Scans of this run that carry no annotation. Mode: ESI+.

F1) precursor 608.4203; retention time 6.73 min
605.3242   7
468.2706   7
467.2682   28
450.2643   12
449.2604   31
432.2514   6
431.2500   17
429.2322   6
415.2787   6
413.2377   7
395.2289   6
358.2832   23
357.2814   100
214.0506   8
163.1469   6
149.1313   6

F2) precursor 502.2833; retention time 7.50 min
469.2853   4
453.2811   5
452.2782   27
451.2734   100
434.2637   13
433.2616   44
416.2569   5
415.2529   24
415.1862   2
398.2422   2
397.2385   6

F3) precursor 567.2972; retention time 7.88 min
567.2978   100
565.2445   7
552.2819   2
497.2915   2

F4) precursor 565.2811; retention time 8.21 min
565.2818   100
563.3284   3
506.2777   3

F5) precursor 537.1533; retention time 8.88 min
535.2680   100
509.2899   5
507.2794   7
497.2822   7
447.2168   3
435.2482   4
434.2427   3
371.1050   4
356.0717   7
355.0676   16
303.0226   3
300.0612   3
299.0619   11
286.0204   3
285.0104   14
282.2794   8
281.0485   4
225.0449   12
223.0634   7
91.0580   5

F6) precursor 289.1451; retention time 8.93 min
259.1368   17
252.1266   25
243.1209   28
241.1254   9
238.1280   7
235.1096   8
234.1125   8
233.1058   6
231.1209   16
229.1246   42
228.0980   9
226.1027   8
224.1316   6
223.1225   77
222.1164   100
221.1082   14
219.0932   8
216.1132   8
215.1061   29
214.1000   32
208.1023   21
207.0947   15

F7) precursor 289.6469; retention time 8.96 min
259.1341   14
252.1266   21
243.1185   33
241.1210   23
238.1285   8
235.1214   10
234.1141   9
233.1095   8
231.1220   15
229.1224   39
228.0981   6
226.1002   10
223.1238   73
222.1161   100
221.1071   8
219.0915   7
216.1140   8
215.1078   25
214.1004   21
208.1007   10
207.0930   21
206.0867   6

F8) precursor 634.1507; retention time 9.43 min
634.1555   100
432.0871   22
374.1001   18
373.0977   26
361.0254   22
360.0324   23
359.0641   27
358.0682   94
357.0680   88
356.0703   44
355.0674   30
303.0552   18
302.0588   24
301.0587   30
300.0633   37
299.0624   36
287.0075   33
286.0080   27
285.0126   19
225.0591   37
224.0699   35
223.0648   44

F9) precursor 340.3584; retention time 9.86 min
340.3577   100
88.0755   17

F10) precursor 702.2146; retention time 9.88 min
430.0875   9
429.0897   21
373.0865   8
372.1043   12
371.1013   29
361.0234   11
360.0289   17
359.0294   45
357.0685   23
356.0707   37
355.0699   100
341.0189   9
300.0643   19
299.0629   48
297.0826   16
285.0104   38
281.0522   11
225.0449   22
224.0643   8
223.0636   55
167.0551   10
149.0453   11

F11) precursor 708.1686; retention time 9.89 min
708.1701   100
706.4901   11
373.1026   15
372.1019   9
362.0304   16
361.0226   20
359.0351   21
358.0668   30
357.0654   36
356.0760   20
355.0708   18
301.0581   20
300.0653   13
299.0621   18
288.0009   10
286.0103   10
285.0074   9
284.8162   11
226.0599   12
225.0577   15
224.0667   12
223.0619   16

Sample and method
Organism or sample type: Rattus norvegicus
Mass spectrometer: impact
Material: cecal content
Method: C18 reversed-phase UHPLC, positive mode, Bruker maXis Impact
